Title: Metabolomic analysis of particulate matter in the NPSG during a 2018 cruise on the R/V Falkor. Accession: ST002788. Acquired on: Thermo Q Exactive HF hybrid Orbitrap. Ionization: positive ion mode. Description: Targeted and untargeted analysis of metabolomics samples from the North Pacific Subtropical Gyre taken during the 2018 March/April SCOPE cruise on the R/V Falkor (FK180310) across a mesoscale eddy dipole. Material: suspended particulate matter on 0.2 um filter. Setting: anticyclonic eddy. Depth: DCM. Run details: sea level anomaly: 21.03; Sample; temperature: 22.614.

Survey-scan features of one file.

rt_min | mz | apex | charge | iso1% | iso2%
9.05 | 343.042 | 3.8e4 | - | - | -
9.07 | 115.123 | 1.8e5 | - | - | -
9.07 | 346.038 | 4.1e4 | - | - | -
9.07 | 225.207 | 3.7e4 | - | - | -
9.08 | 654.072 | 5.4e4 | - | - | -
9.08 | 195.069 | 5.4e4 | - | - | -
9.08 | 175.108 | 4.1e4 | - | - | -
9.08 | 146.980 | 3.8e4 | - | - | -
9.10 | 192.123 | 1.4e5 | - | - | -
9.10 | 550.562 | 7.2e4 | - | - | -
9.10 | 291.038 | 3.8e4 | - | - | -
9.10 | 192.102 | 3.6e4 | - | - | -
9.10 | 98.097 | 3.5e4 | - | - | -
9.12 | 312.547 | 1.9e5 | - | - | -
9.12 | 552.559 | 1.4e5 | - | - | -
9.12 | 558.051 | 9.5e4 | - | - | -
9.13 | 578.562 | 5.2e4 | - | - | -
9.13 | 98.061 | 4.1e4 | - | - | -
9.15 | 148.061 | 7.6e4 | - | - | -
9.15 | 194.129 | 6.7e4 | - | - | -
9.15 | 140.082 | 6.1e4 | - | - | -
9.16 | 122.072 | 2.0e5 | - | - | -
9.16 | 392.051 | 1.4e5 | - | - | -
9.16 | 553.558 | 1.3e5 | - | - | -
9.16 | 711.570 | 1.1e5 | - | - | -
9.16 | 183.160 | 6.9e4 | - | - | -
9.16 | 192.113 | 5.6e4 | - | - | -
9.16 | 309.551 | 5.5e4 | - | - | -
9.16 | 90.061 | 3.8e4 | - | - | -
9.16 | 446.552 | 3.5e4 | - | - | -
9.18 | 344.041 | 2.9e5 | - | - | -
9.18 | 341.045 | 2.1e5 | - | - | -
9.18 | 557.053 | 1.8e5 | - | - | -
9.18 | 71.038 | 1.4e5 | - | - | -
9.18 | 232.044 | 1.4e5 | - | - | -
9.18 | 90.092 | 1.3e5 | - | - | -
9.18 | 367.547 | 1.3e5 | - | - | -
9.18 | 313.545 | 1.2e5 | - | - | -
9.18 | 230.047 | 1.1e5 | - | - | -
9.18 | 554.557 | 9.7e4 | - | - | -
9.18 | 390.054 | 7.3e4 | - | - | -
9.18 | 819.072 | 6.2e4 | - | - | -
9.18 | 710.570 | 6.2e4 | - | - | -
9.18 | 234.041 | 6.0e4 | - | - | -
9.18 | 579.560 | 4.7e4 | - | - | -
9.18 | 60.082 | 4.3e4 | - | - | -
9.18 | 725.049 | 4.0e4 | - | - | -
9.19 | 447.052 | 2.9e5 | - | - | -
9.19 | 609.057 | 2.6e5 | 1 | 32 | 36
9.19 | 365.550 | 2.4e5 | - | - | -
9.19 | 549.065 | 1.7e5 | - | - | -
9.19 | 713.566 | 1.7e5 | - | - | -
9.19 | 364.552 | 1.7e5 | - | - | -
9.19 | 184.145 | 1.6e5 | - | - | -
9.19 | 714.566 | 1.6e5 | - | - | -
9.19 | 505.048 | 1.4e5 | - | - | -
9.19 | 397.045 | 1.4e5 | - | - | -
9.19 | 870.080 | 1.3e5 | - | - | -
9.19 | 310.550 | 1.3e5 | - | - | -
9.19 | 140.107 | 1.2e5 | - | - | -
9.19 | 472.555 | 1.1e5 | - | - | -
9.19 | 363.553 | 1.0e5 | - | - | -
9.19 | 88.064 | 1.0e5 | - | - | -
9.19 | 449.049 | 9.8e4 | - | - | -
9.19 | 498.057 | 9.5e4 | - | - | -
9.19 | 204.123 | 9.4e4 | - | - | -
9.19 | 500.054 | 8.7e4 | - | - | -
9.19 | 600.020 | 8.1e4 | - | - | -
9.19 | 470.558 | 6.8e4 | - | - | -
9.19 | 716.562 | 6.6e4 | 1 | 66 | -
9.19 | 869.081 | 5.9e4 | - | - | -
9.19 | 874.571 | 5.3e4 | - | - | -
9.19 | 143.118 | 4.7e4 | - | - | -
9.19 | 823.066 | 4.6e4 | - | - | -
9.19 | 254.198 | 4.5e4 | - | - | -
9.19 | 194.070 | 4.0e4 | - | - | -
9.19 | 227.305 | 3.9e4 | - | - | -
9.19 | 601.069 | 3.8e4 | - | - | -
9.21 | 662.061 | 2.7e5 | - | - | -
9.21 | 603.066 | 2.3e5 | - | - | -
9.21 | 311.549 | 2.1e5 | - | - | -
9.21 | 604.065 | 1.9e5 | - | - | -
9.21 | 712.568 | 1.9e5 | - | - | -
9.21 | 366.549 | 1.8e5 | - | - | -
9.21 | 121.068 | 1.5e5 | - | - | -
9.21 | 421.549 | 1.4e5 | 1 | 41 | -
9.21 | 212.139 | 1.3e5 | - | - | -
9.21 | 452.045 | 1.2e5 | - | - | -
9.21 | 416.556 | 1.2e5 | - | - | -
9.21 | 473.554 | 1.1e5 | - | - | -
9.21 | 172.144 | 1.0e5 | - | - | -
9.21 | 759.028 | 7.5e4 | - | - | -
9.21 | 138.103 | 7.0e4 | - | - | -
9.21 | 875.570 | 5.9e4 | - | - | -
9.21 | 502.051 | 5.6e4 | - | - | -
9.21 | 73.035 | 5.5e4 | - | - | -
9.21 | 526.557 | 4.8e4 | - | - | -
9.21 | 358.510 | 4.6e4 | - | - | -
9.21 | 879.065 | 4.5e4 | - | - | -
9.21 | 740.567 | 3.5e4 | - | - | -
9.23 | 126.103 | 2.4e5 | - | - | -
9.23 | 109.076 | 2.3e5 | - | - | -
9.23 | 73.532 | 1.9e5 | - | - | -
9.23 | 134.118 | 1.4e5 | - | - | -
9.23 | 144.113 | 1.4e5 | - | - | -
9.23 | 110.060 | 1.2e5 | - | - | -
9.23 | 99.092 | 1.2e5 | - | - | -
9.23 | 219.960 | 9.8e4 | - | - | -
9.23 | 394.048 | 8.9e4 | - | - | -
9.23 | 601.018 | 8.3e4 | - | - | -
9.23 | 555.555 | 7.4e4 | - | - | -
9.23 | 368.546 | 4.9e4 | - | - | -
9.23 | 170.129 | 4.7e4 | - | - | -
9.23 | 475.551 | 4.1e4 | - | - | -
9.23 | 208.984 | 3.8e4 | - | - | -
9.24 | 128.118 | 2.5e5 | - | - | -
9.24 | 151.087 | 1.6e5 | - | - | -
9.24 | 664.058 | 1.5e5 | - | - | -
9.24 | 112.087 | 1.4e5 | - | - | -
9.24 | 114.103 | 1.2e5 | - | - | -
9.24 | 443.058 | 1.0e5 | - | - | -
9.24 | 88.087 | 9.1e4 | - | - | -
9.24 | 121.076 | 7.9e4 | - | - | -
9.24 | 139.098 | 7.8e4 | - | - | -
9.24 | 221.957 | 7.7e4 | - | - | -
9.24 | 236.987 | 6.8e4 | - | - | -
9.24 | 314.544 | 6.7e4 | - | - | -
9.24 | 580.558 | 4.8e4 | - | - | -
9.24 | 739.568 | 4.5e4 | - | - | -
9.24 | 524.560 | 4.0e4 | - | - | -
9.24 | 286.045 | 3.8e4 | - | - | -
9.24 | 71.061 | 3.5e4 | - | - | -
9.26 | 417.555 | 2.6e5 | - | - | -
9.26 | 205.986 | 2.6e5 | - | - | -
9.26 | 103.051 | 2.5e5 | - | - | -
9.26 | 608.059 | 2.2e5 | - | - | -
9.26 | 876.071 | 2.2e5 | - | - | -
9.26 | 871.078 | 2.0e5 | - | - | -
9.26 | 200.008 | 2.0e5 | - | - | -
9.26 | 289.041 | 2.0e5 | - | - | -
9.26 | 86.072 | 1.8e5 | - | - | -
9.26 | 209.987 | 1.6e5 | - | - | -
9.26 | 111.039 | 1.5e5 | - | - | -
9.26 | 174.995 | 1.4e5 | - | - | -
9.26 | 471.557 | 1.1e5 | - | - | -
9.26 | 98.072 | 9.5e4 | - | - | -
9.26 | 122.547 | 8.7e4 | - | - | -
9.26 | 599.021 | 8.6e4 | - | - | -
9.26 | 760.028 | 7.9e4 | - | - | -
9.26 | 548.066 | 7.4e4 | - | - | -
9.26 | 878.068 | 7.4e4 | - | - | -
9.26 | 127.098 | 6.6e4 | - | - | -
9.26 | 872.575 | 6.0e4 | 1 | 87 | -
9.26 | 525.558 | 5.7e4 | - | - | -
9.26 | 165.961 | 5.4e4 | - | - | -
9.26 | 817.075 | 4.4e4 | - | - | -
9.26 | 83.038 | 4.3e4 | - | - | -
9.26 | 598.023 | 4.1e4 | - | - | -
9.26 | 74.531 | 4.0e4 | - | - | -
9.26 | 709.572 | 3.7e4 | - | - | -
9.26 | 764.021 | 3.6e4 | - | - | -
9.27 | 115.958 | 2.4e5 | - | - | -
9.27 | 420.550 | 2.2e5 | - | - | -
9.27 | 155.087 | 1.6e5 | - | - | -
9.27 | 168.961 | 1.4e5 | - | - | -
9.27 | 762.025 | 8.8e4 | - | - | -
9.27 | 95.546 | 8.3e4 | - | - | -
9.27 | 367.094 | 6.9e4 | - | - | -
9.27 | 128.983 | 6.8e4 | - | - | -
9.27 | 104.050 | 4.2e4 | - | - | -
9.27 | 741.566 | 3.8e4 | - | - | -
9.27 | 238.984 | 3.7e4 | - | - | -
9.29 | 174.988 | 1.9e5 | - | - | -
9.29 | 101.071 | 1.4e5 | - | - | -
9.29 | 91.543 | 8.1e4 | - | - | -
9.29 | 474.552 | 7.5e4 | - | - | -
9.30 | 234.990 | 5.6e4 | - | - | -
9.30 | 83.536 | 5.3e4 | - | - | -
9.30 | 176.992 | 4.6e4 | - | - | -
9.30 | 439.013 | 3.7e4 | - | - | -
9.32 | 656.070 | 2.0e5 | - | - | -
9.32 | 666.054 | 5.9e4 | - | - | -
9.32 | 603.016 | 4.6e4 | - | - | -
9.32 | 876.569 | 4.2e4 | - | - | -
9.32 | 100.087 | 4.0e4 | - | - | -
9.32 | 659.064 | 3.5e4 | - | - | -
9.34 | 337.051 | 2.1e5 | - | - | -
9.34 | 877.069 | 1.4e5 | - | - | -
9.34 | 551.561 | 9.3e4 | - | - | -
9.34 | 184.967 | 9.2e4 | - | - | -
9.34 | 821.070 | 6.7e4 | - | - | -
9.34 | 527.555 | 4.4e4 | - | - | -
9.34 | 607.560 | 4.0e4 | - | - | -
9.35 | 104.082 | 1.4e5 | - | - | -
9.35 | 602.017 | 6.1e4 | - | - | -
9.37 | 115.059 | 4.6e4 | - | - | -
9.38 | 252.144 | 2.6e5 | - | - | -
9.38 | 758.030 | 4.7e4 | - | - | -
9.40 | 76.027 | 5.1e4 | - | - | -
9.41 | 121.089 | 5.5e4 | - | - | -
9.41 | 158.975 | 4.1e4 | - | - | -
9.43 | 172.007 | 1.2e5 | - | - | -
9.44 | 174.004 | 4.2e4 | - | - | -
9.46 | 170.010 | 1.5e5 | - | - | -
9.46 | 359.508 | 6.3e4 | - | - | -
9.46 | 133.968 | 4.1e4 | - | - | -
9.46 | 157.978 | 3.9e4 | - | - | -
9.47 | 207.984 | 2.9e5 | - | - | -
9.47 | 716.026 | 5.5e4 | - | - | -
9.47 | 117.055 | 5.1e4 | - | - | -
9.49 | 183.984 | 2.1e5 | - | - | -
9.49 | 168.954 | 1.6e5 | - | - | -
9.49 | 209.981 | 1.2e5 | - | - | -
9.50 | 181.986 | 1.9e5 | - | - | -
9.50 | 182.970 | 9.1e4 | - | - | -
9.50 | 185.981 | 9.0e4 | - | - | -
9.50 | 360.507 | 5.5e4 | - | - | -
9.52 | 718.021 | 6.7e4 | - | - | -
9.52 | 130.980 | 6.1e4 | - | - | -
9.52 | 115.557 | 5.9e4 | - | - | -
9.54 | 132.077 | 1.7e5 | - | - | -
9.54 | 170.958 | 9.8e4 | - | - | -
9.54 | 117.955 | 9.4e4 | - | - | -
9.54 | 162.076 | 5.2e4 | - | - | -
9.54 | 269.105 | 5.1e4 | - | - | -
9.55 | 186.971 | 4.0e4 | - | - | -
9.55 | 277.906 | 3.5e4 | - | - | -
9.57 | 186.965 | 4.2e4 | - | - | -
9.58 | 293.923 | 1.4e5 | - | - | -
9.58 | 263.932 | 8.5e4 | - | - | -
9.58 | 200.001 | 5.6e4 | - | - | -
9.58 | 120.066 | 4.4e4 | - | - | -
9.58 | 199.014 | 4.1e4 | - | - | -
9.60 | 198.965 | 1.3e5 | - | - | -
9.60 | 275.956 | 1.3e5 | - | - | -
9.60 | 265.930 | 1.2e5 | 1 | 28 | 84
9.60 | 211.984 | 1.1e5 | - | - | -
9.60 | 385.849 | 1.1e5 | 1 | 33 | 55
9.60 | 217.963 | 8.2e4 | - | - | -
9.60 | 252.904 | 7.9e4 | - | - | -
9.60 | 250.907 | 6.8e4 | - | - | -
9.60 | 266.914 | 6.8e4 | - | - | -
9.60 | 279.950 | 6.1e4 | - | - | -
9.60 | 303.903 | 5.9e4 | - | - | -
9.60 | 293.931 | 5.6e4 | - | - | -
9.60 | 381.855 | 5.5e4 | - | - | -
9.60 | 157.939 | 5.4e4 | - | - | -
9.60 | 264.916 | 4.4e4 | - | - | -
9.61 | 236.926 | 8.6e4 | - | - | -
9.61 | 301.906 | 7.6e4 | - | - | -
9.61 | 236.971 | 7.0e4 | - | - | -
9.61 | 119.988 | 6.1e4 | - | - | -
9.61 | 248.903 | 4.2e4 | - | - | -
9.61 | 159.936 | 3.6e4 | - | - | -
9.63 | 383.852 | 9.9e4 | - | - | -
9.63 | 292.888 | 7.4e4 | - | - | -
9.63 | 234.929 | 6.0e4 | - | - | -
9.63 | 161.033 | 4.4e4 | - | - | -
9.63 | 84.056 | 4.1e4 | - | - | -
9.64 | 277.953 | 1.2e5 | - | - | -
9.64 | 294.885 | 1.1e5 | - | - | -
9.64 | 200.962 | 1.0e5 | - | - | -
9.64 | 296.882 | 7.9e4 | - | - | -
9.64 | 163.012 | 5.9e4 | - | - | -
9.64 | 238.924 | 4.4e4 | - | - | -
9.66 | 186.028 | 2.9e5 | - | - | -
9.66 | 99.980 | 2.5e5 | - | - | -
9.66 | 257.990 | 2.0e5 | - | - | -
9.66 | 259.987 | 1.8e5 | - | - | -
9.66 | 185.031 | 1.8e5 | - | - | -
9.66 | 145.001 | 1.6e5 | - | - | -
9.66 | 117.991 | 1.5e5 | - | - | -
9.66 | 218.960 | 1.2e5 | - | - | -
9.66 | 144.004 | 1.2e5 | - | - | -
9.66 | 216.963 | 1.2e5 | - | - | -
9.66 | 102.128 | 1.1e5 | - | - | -
9.66 | 101.977 | 1.0e5 | - | - | -
9.66 | 261.984 | 6.7e4 | - | - | -
9.66 | 210.076 | 6.7e4 | - | - | -
9.66 | 234.974 | 5.3e4 | - | - | -
9.66 | 226.107 | 3.7e4 | - | - | -
9.67 | 157.970 | 6.3e4 | - | - | -
9.67 | 202.992 | 5.3e4 | - | - | -
9.67 | 258.984 | 4.9e4 | - | - | -
9.69 | 242.987 | 1.3e5 | - | - | -
9.69 | 256.987 | 1.2e5 | - | - | -
9.69 | 214.975 | 1.2e5 | - | - | -
9.69 | 217.008 | 8.1e4 | - | - | -
9.69 | 286.977 | 5.9e4 | - | - | -
9.69 | 197.096 | 5.7e4 | - | - | -
9.69 | 219.005 | 4.4e4 | - | - | -
9.69 | 166.144 | 4.4e4 | - | - | -
9.69 | 288.974 | 4.2e4 | - | - | -
9.69 | 180.999 | 4.1e4 | - | - | -
9.70 | 190.107 | 2.1e5 | - | - | -
9.70 | 220.118 | 1.4e5 | - | - | -
9.70 | 156.077 | 8.4e4 | - | - | -
9.70 | 139.972 | 6.8e4 | - | - | -
9.70 | 244.984 | 5.3e4 | - | - | -
9.70 | 272.149 | 4.2e4 | - | - | -
9.72 | 396.970 | 9.9e4 | - | - | -
9.72 | 143.011 | 5.4e4 | - | - | -
9.72 | 257.102 | 4.4e4 | - | - | -
9.72 | 414.981 | 4.3e4 | - | - | -
9.72 | 187.144 | 4.1e4 | - | - | -
9.72 | 113.096 | 4.1e4 | - | - | -
9.73 | 111.069 | 2.4e5 | - | - | -
9.73 | 130.047 | 1.1e5 | - | - | -
9.73 | 95.049 | 7.8e4 | - | - | -
9.73 | 189.076 | 6.0e4 | - | - | -
9.73 | 250.111 | 6.0e4 | - | - | -
9.73 | 311.186 | 4.8e4 | - | - | -
9.73 | 318.112 | 4.3e4 | - | - | -
9.73 | 178.123 | 4.2e4 | - | - | -
9.73 | 172.116 | 4.2e4 | - | - | -
9.73 | 438.270 | 3.8e4 | - | - | -
9.75 | 241.019 | 2.4e5 | - | - | -
9.75 | 206.102 | 1.7e5 | - | - | -
9.75 | 114.111 | 6.6e4 | - | - | -
9.75 | 292.139 | 6.2e4 | - | - | -
9.75 | 214.108 | 4.8e4 | - | - | -
9.75 | 274.201 | 4.7e4 | - | - | -
9.75 | 498.950 | 4.6e4 | - | - | -
9.75 | 149.060 | 4.4e4 | - | - | -
9.75 | 197.995 | 4.3e4 | - | - | -
9.75 | 113.071 | 4.0e4 | - | - | -
9.76 | 124.038 | 2.4e5 | - | - | -
9.76 | 275.071 | 1.0e5 | - | - | -
9.76 | 203.092 | 6.1e4 | - | - | -
9.76 | 216.005 | 6.0e4 | - | - | -
9.76 | 157.134 | 5.3e4 | - | - | -
9.76 | 292.212 | 5.0e4 | - | - | -
9.76 | 175.112 | 4.8e4 | - | - | -
9.76 | 397.971 | 4.6e4 | - | - | -
9.76 | 96.089 | 3.6e4 | - | - | -
9.78 | 70.066 | 2.6e5 | - | - | -
9.78 | 201.039 | 1.6e5 | - | - | -
9.78 | 126.022 | 1.4e5 | - | - | -
9.78 | 352.980 | 7.8e4 | - | - | -
9.78 | 96.045 | 4.7e4 | - | - | -
9.78 | 272.186 | 4.4e4 | - | - | -
9.78 | 245.139 | 4.3e4 | - | - | -
9.78 | 140.067 | 4.1e4 | - | - | -
9.78 | 131.082 | 4.1e4 | - | - | -
9.78 | 251.164 | 3.8e4 | - | - | -
9.79 | 165.051 | 1.9e5 | - | - | -
9.79 | 129.102 | 1.2e5 | - | - | -
9.79 | 146.092 | 1.1e5 | - | - | -
9.79 | 250.129 | 8.9e4 | - | - | -
9.79 | 141.139 | 7.9e4 | - | - | -
9.79 | 180.102 | 7.9e4 | - | - | -
9.79 | 95.050 | 7.7e4 | - | - | -
9.79 | 87.056 | 3.8e4 | - | - | -
9.81 | 314.997 | 1.5e5 | - | - | -
9.83 | 218.139 | 1.1e5 | - | - | -
9.83 | 437.997 | 8.1e4 | - | - | -
9.83 | 335.189 | 4.5e4 | - | - | -
9.83 | 165.128 | 4.4e4 | - | - | -
9.83 | 434.239 | 3.8e4 | - | - | -
9.83 | 404.228 | 3.7e4 | - | - | -
9.84 | 271.008 | 9.7e4 | - | - | -
9.84 | 152.036 | 4.9e4 | - | - | -
9.86 | 230.139 | 8.4e4 | - | - | -
9.86 | 151.087 | 8.2e4 | - | - | -
9.86 | 378.249 | 5.3e4 | - | - | -
9.86 | 149.133 | 5.1e4 | - | - | -
9.86 | 244.118 | 4.6e4 | - | - | -
9.86 | 501.914 | 4.2e4 | - | - | -
9.86 | 136.022 | 4.2e4 | - | - | -
9.86 | 286.165 | 3.9e4 | - | - | -
9.86 | 454.961 | 3.8e4 | - | - | -
9.87 | 96.081 | 2.1e5 | - | - | -
9.89 | 139.095 | 2.4e5 | - | - | -
9.89 | 218.102 | 6.3e4 | - | - | -
9.89 | 115.557 | 5.2e4 | - | - | -
9.89 | 315.180 | 5.0e4 | - | - | -
9.89 | 260.186 | 4.8e4 | - | - | -
9.89 | 179.143 | 4.5e4 | - | - | -
9.89 | 259.008 | 4.4e4 | - | - | -
9.90 | 212.128 | 1.1e5 | - | - | -
9.90 | 160.013 | 1.0e5 | - | - | -
9.90 | 177.091 | 5.7e4 | - | - | -
9.90 | 85.065 | 5.2e4 | - | - | -
9.90 | 344.207 | 4.7e4 | - | - | -
9.90 | 228.160 | 4.4e4 | - | - | -
9.92 | 84.045 | 1.5e5 | - | - | -
9.92 | 348.202 | 1.3e5 | - | - | -
9.92 | 153.055 | 1.2e5 | - | - | -
9.92 | 266.160 | 6.1e4 | - | - | -
9.92 | 166.098 | 5.8e4 | - | - | -
9.92 | 354.099 | 5.2e4 | - | - | -
9.92 | 167.143 | 4.8e4 | - | - | -
9.92 | 127.112 | 4.8e4 | - | - | -
9.92 | 185.154 | 4.4e4 | - | - | -
9.92 | 227.212 | 4.3e4 | - | - | -
9.92 | 438.998 | 4.0e4 | - | - | -
9.92 | 207.102 | 3.9e4 | - | - | -
9.93 | 234.134 | 1.6e5 | - | - | -
9.93 | 188.128 | 1.4e5 | - | - | -
9.93 | 184.170 | 9.4e4 | - | - | -
